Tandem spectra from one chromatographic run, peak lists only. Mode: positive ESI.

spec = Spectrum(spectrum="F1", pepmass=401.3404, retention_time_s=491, peaks=[(177.0877, 4), (187.1451, 9), (269.2568, 15), (272.2044, 8), (289.1447, 11), (299.1595, 10), (360.2460, 7), (361.3170, 9), (366.3310, 11), (383.3159, 9), (383.3359, 12), (384.3318, 22), (385.2960, 7), (399.3132, 7), (401.3460, 100)])

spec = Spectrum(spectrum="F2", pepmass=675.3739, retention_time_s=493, peaks=[(102.0586, 3), (113.0464, 5), (115.0736, 5), (117.0910, 7), (139.1072, 4), (163.1075, 4), (175.1348, 20), (183.1085, 5), (192.1903, 4), (231.1088, 4), (233.1789, 6), (234.1805, 4), (253.0847, 4), (265.1043, 6), (275.2925, 5), (291.2201, 11), (323.1643, 3), (344.1570, 4), (346.2823, 3), (349.2714, 5), (365.2361, 3), (419.3132, 4), (465.3203, 5), (485.4249, 5), (555.4109, 7), (556.4327, 3), (595.4713, 5), (617.4103, 3), (622.1929, 3), (628.5554, 4), (658.2441, 4), (672.1932, 4), (672.4681, 3), (673.1555, 4), (673.4340, 5), (675.3751, 100)])

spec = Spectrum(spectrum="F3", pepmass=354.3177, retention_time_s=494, peaks=[(79.0220, 11), (85.0468, 18), (118.0741, 18), (147.0858, 9), (149.0978, 12), (222.0574, 14), (257.1432, 10), (295.1520, 17), (296.1927, 13), (301.2550, 25), (309.1665, 9), (314.2931, 14), (315.1359, 7), (331.3015, 100), (332.3040, 16), (333.3031, 14), (349.2961, 8), (352.1449, 14), (354.3167, 95)])

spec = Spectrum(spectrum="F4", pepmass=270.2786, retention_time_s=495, peaks=[(171.1031, 9), (195.1849, 8), (219.2117, 6), (221.2142, 2), (229.1092, 7), (229.9171, 3), (251.2352, 5), (252.1280, 4), (254.1675, 6), (270.2816, 100)])

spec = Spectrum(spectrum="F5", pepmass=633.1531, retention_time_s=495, peaks=[(87.0423, 10), (181.1191, 8), (203.1342, 8), (224.0587, 9), (225.0455, 11), (227.0573, 5), (250.0616, 6), (257.1367, 9), (275.1907, 9), (299.0781, 8), (301.0909, 10), (301.1376, 6), (317.2163, 9), (325.2042, 11), (329.1503, 7), (345.1726, 9), (349.1544, 7), (356.0749, 8), (357.0780, 15), (359.9862, 9), (361.0284, 8), (372.1017, 5), (373.0896, 6), (379.2438, 7), (421.2430, 9), (423.2610, 6), (471.8079, 10), (515.3628, 8), (570.9880, 8), (575.3871, 6), (591.3932, 9), (603.3535, 10), (613.4570, 9), (631.3245, 6), (631.4153, 7), (633.1494, 100)])

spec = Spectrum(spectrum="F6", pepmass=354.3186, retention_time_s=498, peaks=[(96.0204, 5), (110.1039, 5), (129.0738, 5), (147.0873, 5), (149.0974, 4), (165.1024, 4), (167.1443, 4), (170.1102, 6), (196.2113, 8), (203.1728, 5), (218.1636, 2), (222.0732, 5), (230.9355, 5), (236.1299, 4), (245.1106, 6), (284.3030, 5), (291.8313, 3), (293.1828, 5), (293.2835, 3), (295.2852, 7), (313.2844, 13), (314.2841, 5), (327.2878, 3), (330.2051, 3), (331.3042, 68), (331.6825, 2), (332.3061, 17), (337.3315, 8), (350.3353, 4), (352.1851, 3), (354.3191, 100)])

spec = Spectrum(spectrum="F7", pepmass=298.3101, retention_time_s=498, peaks=[(135.1188, 5), (172.1669, 7), (229.2169, 6), (257.2441, 15), (258.2549, 14), (269.0049, 2), (292.8380, 5), (298.3136, 100)])

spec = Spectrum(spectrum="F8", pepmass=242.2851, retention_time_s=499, peaks=[(132.9951, 9), (242.2841, 100)])

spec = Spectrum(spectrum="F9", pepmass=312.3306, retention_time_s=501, peaks=[(119.0927, 35), (123.0820, 96), (233.2147, 32), (253.1370, 41), (255.0072, 55), (268.2668, 100), (273.1420, 56), (277.1957, 81), (293.2173, 63), (299.1514, 67)])

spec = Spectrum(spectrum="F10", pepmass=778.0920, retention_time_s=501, peaks=[(173.1494, 21), (215.0847, 10), (233.0722, 14), (236.9619, 11), (242.2822, 19), (244.1677, 16), (246.9258, 10), (249.0844, 19), (251.1906, 13), (262.1697, 12), (265.0110, 13), (280.9624, 14), (317.9341, 10), (320.9225, 20), (326.1608, 12), (337.9431, 12), (371.1077, 14), (383.3520, 14), (409.9389, 13), (427.9709, 21), (449.9666, 29), (479.1008, 15), (492.3598, 14), (504.3807, 14), (521.9587, 10), (537.5236, 12), (541.9719, 13), (561.4234, 11), (561.9669, 12), (564.4628, 10), (565.4122, 10), (639.5251, 12), (693.9965, 100), (694.9653, 14), (736.0549, 42), (775.5213, 20)])

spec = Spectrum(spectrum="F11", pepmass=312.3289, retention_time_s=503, peaks=[(111.1217, 15), (175.1478, 11), (183.1396, 15), (199.1596, 17), (209.1225, 7), (254.1424, 11), (270.2758, 28), (310.1946, 7), (310.2403, 10), (312.3244, 100)])

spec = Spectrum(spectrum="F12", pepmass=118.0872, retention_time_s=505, peaks=[(118.0862, 100), (118.1170, 23), (118.1308, 25)])

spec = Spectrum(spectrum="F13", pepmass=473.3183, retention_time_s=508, peaks=[(163.0911, 5), (171.0083, 3), (203.1744, 4), (249.0718, 39), (250.0689, 13), (256.8740, 5), (300.1984, 4), (302.2237, 5), (304.8252, 4), (305.1282, 43), (306.1327, 12), (308.1993, 5), (361.1956, 100), (362.1990, 14), (363.1966, 8), (377.2614, 5), (397.3355, 6), (413.0810, 3), (413.2660, 5), (415.2393, 4), (417.2560, 25), (418.2496, 20), (418.4925, 2), (460.0335, 3), (471.2409, 2), (471.3155, 9), (473.3215, 64)])

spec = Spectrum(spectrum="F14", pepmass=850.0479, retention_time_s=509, peaks=[(113.0617, 4), (175.1429, 6), (236.9652, 15), (237.0415, 5), (246.9263, 5), (248.9118, 4), (254.9697, 5), (255.1375, 4), (264.1865, 6), (288.0021, 5), (319.9289, 4), (324.9281, 6), (336.1535, 7), (359.9489, 4), (368.9754, 5), (392.9299, 4), (407.2983, 5), (411.2478, 5), (431.9546, 7), (482.0005, 5), (543.9941, 5), (563.9721, 8), (572.1040, 4), (581.9688, 4), (597.4241, 4), (651.3572, 4), (655.9654, 7), (656.9877, 6), (675.9750, 19), (796.5319, 4), (808.0006, 100), (808.9906, 25), (809.0432, 8), (809.9960, 5), (848.4153, 4), (850.0485, 56)])

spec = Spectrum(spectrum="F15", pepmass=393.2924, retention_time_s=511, peaks=[(113.1317, 18), (121.0213, 19), (187.1532, 16), (199.1429, 15), (239.1423, 17), (241.1032, 11), (255.2067, 18), (265.1035, 16), (275.1433, 12), (293.1689, 14), (295.1263, 14), (363.3498, 8), (370.9754, 13), (375.0858, 11), (377.3315, 18), (379.3060, 9), (391.3187, 11), (393.2931, 100)])

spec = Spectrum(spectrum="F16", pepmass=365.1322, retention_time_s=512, peaks=[(123.1158, 100), (135.1237, 18), (193.1545, 46), (223.8823, 52), (228.9979, 69), (231.1869, 62), (281.1547, 57), (305.1795, 72), (314.0247, 84), (343.8430, 51), (347.1913, 85), (363.0080, 64), (363.1740, 36)])

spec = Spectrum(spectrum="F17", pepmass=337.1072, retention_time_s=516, peaks=[(100.0760, 27), (111.0917, 24), (111.1153, 29), (151.0944, 20), (209.0755, 18), (254.1097, 22), (256.2805, 17), (282.1517, 11), (282.2857, 17), (303.3103, 17), (308.9084, 13), (320.1477, 12), (321.3105, 19), (333.1598, 26), (335.1742, 24), (335.2734, 22), (337.1043, 100)])

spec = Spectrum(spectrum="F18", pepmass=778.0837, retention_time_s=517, peaks=[(87.0442, 10), (171.1409, 10), (176.0806, 8), (227.9557, 7), (281.9536, 10), (313.2889, 7), (318.9150, 13), (325.1299, 7), (409.9547, 6), (413.2663, 7), (424.2769, 6), (429.4597, 7), (429.9497, 6), (432.9398, 8), (439.9886, 6), (447.1072, 7), (449.9730, 18), (455.1931, 7), (465.3866, 6), (466.3629, 9), (541.9927, 10), (559.3378, 9), (561.9733, 7), (579.9927, 8), (637.0484, 8), (693.9869, 100), (695.0023, 11), (695.0636, 9), (726.4546, 6), (736.0298, 32), (737.0423, 9), (775.5530, 16), (775.7440, 7), (775.9820, 7), (776.5690, 7), (778.0754, 26)])

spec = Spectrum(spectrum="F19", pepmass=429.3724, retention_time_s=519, peaks=[(83.0216, 63), (100.0790, 79), (175.1243, 90), (197.1114, 30), (201.1276, 61), (225.1772, 55), (256.1294, 36), (259.2041, 51), (262.2480, 14), (324.3219, 70), (356.3214, 12), (357.7025, 25), (369.3131, 46), (383.3862, 69), (387.0238, 63), (393.1841, 16), (393.3591, 54), (412.3601, 21), (413.3791, 42), (427.2512, 33), (427.2996, 100)])

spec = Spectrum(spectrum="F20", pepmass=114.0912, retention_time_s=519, peaks=[(113.0694, 19), (114.0908, 100)])

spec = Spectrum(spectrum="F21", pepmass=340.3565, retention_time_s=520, peaks=[(97.1022, 5), (109.1029, 5), (115.1112, 5), (125.1286, 6), (126.1376, 5), (131.8968, 5), (138.0670, 1), (169.0011, 6), (181.0472, 5), (184.2137, 4), (213.1362, 4), (234.1502, 3), (254.2905, 4), (257.1486, 3), (271.2036, 4), (280.1308, 1), (294.0089, 6), (296.2947, 3), (300.8762, 3), (303.3026, 3), (306.2520, 2), (317.9849, 6), (321.3325, 2), (338.1009, 4), (338.3098, 5), (338.3519, 18), (340.3601, 100)])

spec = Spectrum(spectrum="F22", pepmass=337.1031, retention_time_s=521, peaks=[(97.1062, 56), (109.1083, 34), (111.1156, 100), (114.0929, 49), (168.9985, 19), (172.1423, 34), (205.2008, 33), (209.1976, 46), (216.1917, 34), (240.2356, 32), (265.1399, 30), (267.2659, 26), (279.1593, 24), (281.1349, 31), (294.1139, 22), (297.3103, 34), (310.9777, 14), (319.2752, 25), (321.3108, 72), (323.3881, 10), (335.2257, 45), (335.2565, 14)])

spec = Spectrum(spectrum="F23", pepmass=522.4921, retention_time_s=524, peaks=[(97.0634, 17), (100.1134, 22), (155.1436, 16), (167.0741, 19), (184.8878, 11), (203.0549, 17), (210.1170, 20), (233.1776, 10), (237.1091, 15), (237.1486, 9), (238.2524, 9), (248.2441, 15), (249.2252, 8), (250.2527, 17), (263.1544, 8), (263.2364, 12), (263.2603, 12), (266.2532, 19), (267.2572, 12), (271.2497, 15), (277.2490, 9), (280.2613, 16), (281.2643, 15), (285.2708, 16), (313.1964, 12), (410.2616, 12), (484.2188, 11), (494.8331, 13), (501.3366, 9), (504.4741, 8), (505.4151, 6), (506.4597, 12), (507.4633, 16), (519.3423, 13), (520.4048, 6), (522.4964, 100)])

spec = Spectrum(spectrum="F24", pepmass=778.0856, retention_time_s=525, peaks=[(99.0858, 14), (117.0907, 67), (118.0883, 11), (159.1379, 15), (173.1203, 11), (175.1328, 100), (233.1724, 41), (251.1887, 11), (257.1583, 11), (273.2141, 13), (277.0671, 10), (291.2212, 15), (315.2301, 13), (317.9346, 16), (331.2294, 15), (332.1129, 11), (337.9473, 10), (349.2598, 16), (389.2621, 17), (429.9492, 14), (429.9800, 10), (447.3084, 13), (448.2992, 13), (449.9494, 23), (466.3211, 16), (492.0299, 10), (581.9764, 15), (681.9696, 11), (693.9924, 65), (694.9905, 25), (736.0327, 34), (737.4988, 16), (774.4349, 11), (774.5021, 11), (775.5785, 10), (778.0845, 24)])

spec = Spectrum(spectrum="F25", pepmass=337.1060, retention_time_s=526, peaks=[(81.0659, 11), (95.0847, 14), (97.1001, 17), (153.1276, 12), (163.1398, 8), (184.1798, 15), (199.2039, 13), (219.0643, 9), (223.2039, 9), (268.2632, 19), (289.1350, 10), (315.8566, 8), (320.3445, 11), (321.3075, 14), (335.1836, 14), (335.2181, 12), (337.1014, 100)])

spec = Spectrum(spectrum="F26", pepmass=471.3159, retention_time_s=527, peaks=[(97.1049, 25), (209.2273, 17), (221.1381, 10), (253.2848, 6), (283.2735, 27), (339.3565, 22), (410.4414, 10), (433.2689, 9), (434.4304, 11), (452.4448, 10), (469.3763, 8), (471.3214, 100)])

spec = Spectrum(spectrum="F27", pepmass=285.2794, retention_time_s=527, peaks=[(103.0784, 25), (116.9772, 18), (169.1575, 17), (184.8858, 12), (211.0236, 17), (227.2088, 22), (228.0905, 28), (239.1184, 27), (240.2740, 26), (245.7212, 11), (257.2473, 100), (258.2489, 47), (261.9033, 21), (277.1761, 7), (279.8866, 20)])

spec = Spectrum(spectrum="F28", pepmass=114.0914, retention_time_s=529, peaks=[(89.2619, 7), (114.0919, 100)])

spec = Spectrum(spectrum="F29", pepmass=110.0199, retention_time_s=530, peaks=[(90.5249, 33), (98.5104, 100), (98.5476, 5), (99.5102, 25), (99.9033, 15)])

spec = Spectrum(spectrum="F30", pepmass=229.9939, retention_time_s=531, peaks=[(95.0816, 57), (123.1133, 12), (148.0894, 69), (160.0728, 44), (185.0204, 36), (195.9705, 37), (200.9714, 53), (212.1720, 87), (226.9656, 100), (228.0690, 24), (228.2410, 33), (228.2671, 54)])

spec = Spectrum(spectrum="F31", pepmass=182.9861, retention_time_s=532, peaks=[(113.9623, 14), (131.9750, 20), (140.9564, 16), (141.9377, 16), (142.9515, 20), (142.9830, 28), (143.9976, 16), (159.9703, 100), (160.9893, 16), (161.9702, 12), (162.0084, 18), (177.9813, 21), (179.0049, 18), (179.9836, 12)])

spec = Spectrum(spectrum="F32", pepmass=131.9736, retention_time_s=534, peaks=[(86.0933, 6), (89.9642, 7), (103.9557, 20), (121.9658, 100), (122.9714, 9), (131.9756, 2)])

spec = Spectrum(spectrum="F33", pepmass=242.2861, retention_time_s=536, peaks=[(156.8876, 10), (160.9931, 21), (179.9950, 11), (199.0945, 14), (200.8757, 7), (202.1043, 10), (215.0242, 15), (215.1256, 14), (221.0696, 4), (225.0216, 12), (226.1768, 8), (233.1173, 17), (238.9208, 13), (242.2830, 100)])

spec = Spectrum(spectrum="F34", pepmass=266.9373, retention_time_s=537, peaks=[(156.8949, 33), (181.1184, 12), (193.0781, 20), (202.9004, 25), (203.8968, 13), (220.9085, 100), (222.9054, 23), (223.2118, 19), (226.9252, 18), (238.9169, 68), (239.9169, 36), (243.0233, 17), (243.9209, 48), (245.0647, 16), (256.8973, 21), (261.9258, 22), (265.1005, 21)])

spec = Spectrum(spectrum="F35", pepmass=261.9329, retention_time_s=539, peaks=[(116.9958, 69), (169.0811, 28), (175.0401, 70), (178.9992, 64), (192.9108, 43), (220.9045, 91), (243.9143, 100), (245.1258, 66), (261.9346, 93)])

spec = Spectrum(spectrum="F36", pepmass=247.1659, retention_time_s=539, peaks=[(124.0882, 85), (125.0926, 17), (168.9125, 24), (169.9953, 12), (173.0414, 7), (176.0241, 15), (186.8820, 14), (189.1124, 9), (205.0483, 16), (205.1298, 11), (206.9127, 16), (232.8711, 11), (247.1694, 100)])

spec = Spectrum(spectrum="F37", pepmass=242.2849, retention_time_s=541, peaks=[(127.1117, 15), (145.9129, 13), (160.9263, 18), (186.1039, 22), (194.9100, 11), (202.8562, 5), (218.9570, 28), (220.9044, 14), (221.0331, 17), (225.1665, 3), (233.0885, 17), (238.9192, 13), (242.2872, 100)])

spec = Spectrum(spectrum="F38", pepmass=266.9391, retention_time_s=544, peaks=[(99.9813, 16), (156.8960, 52), (159.1920, 12), (169.0408, 15), (184.8843, 39), (192.9147, 30), (193.1363, 28), (196.0646, 13), (199.9481, 15), (203.8871, 17), (210.9253, 26), (220.9077, 100), (221.0401, 19), (221.9014, 23), (225.9201, 16), (238.9167, 88), (243.9224, 88), (245.9253, 22), (247.9269, 14), (261.0696, 11), (261.9389, 38), (263.9773, 19), (265.1001, 6), (265.1351, 21)])

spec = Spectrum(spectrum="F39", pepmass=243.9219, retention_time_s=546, peaks=[(136.0128, 15), (156.8871, 42), (178.9995, 18), (185.0355, 22), (189.0438, 31), (191.1919, 7), (202.8621, 5), (202.8919, 13), (210.9214, 18), (219.9915, 24), (220.9089, 49), (221.0044, 15), (221.8965, 19), (226.1832, 31), (238.9159, 100), (240.0505, 15), (242.2849, 99), (243.9220, 25)])

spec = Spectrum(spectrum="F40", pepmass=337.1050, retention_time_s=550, peaks=[(93.0693, 15), (95.0805, 18), (162.9915, 16), (185.1294, 5), (201.0819, 11), (209.0914, 12), (230.1378, 26), (241.0219, 16), (247.0311, 17), (255.2859, 10), (279.1569, 12), (285.1702, 14), (291.0672, 19), (293.8369, 7), (299.2292, 16), (303.2995, 29), (311.1867, 11), (313.9422, 11), (319.2540, 12), (319.2868, 33), (329.9247, 11), (331.2200, 12), (332.2112, 12), (335.2040, 13), (337.1051, 100)])

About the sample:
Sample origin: Homo sapiens
MS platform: maXis
Preparation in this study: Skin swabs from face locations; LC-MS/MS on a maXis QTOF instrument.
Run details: material: facial skin swab; treatment: Colgate facial cleanser; time: day 14, 0 hours after use
Data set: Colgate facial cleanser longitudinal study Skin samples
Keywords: Facial cleanser, skin, temporal
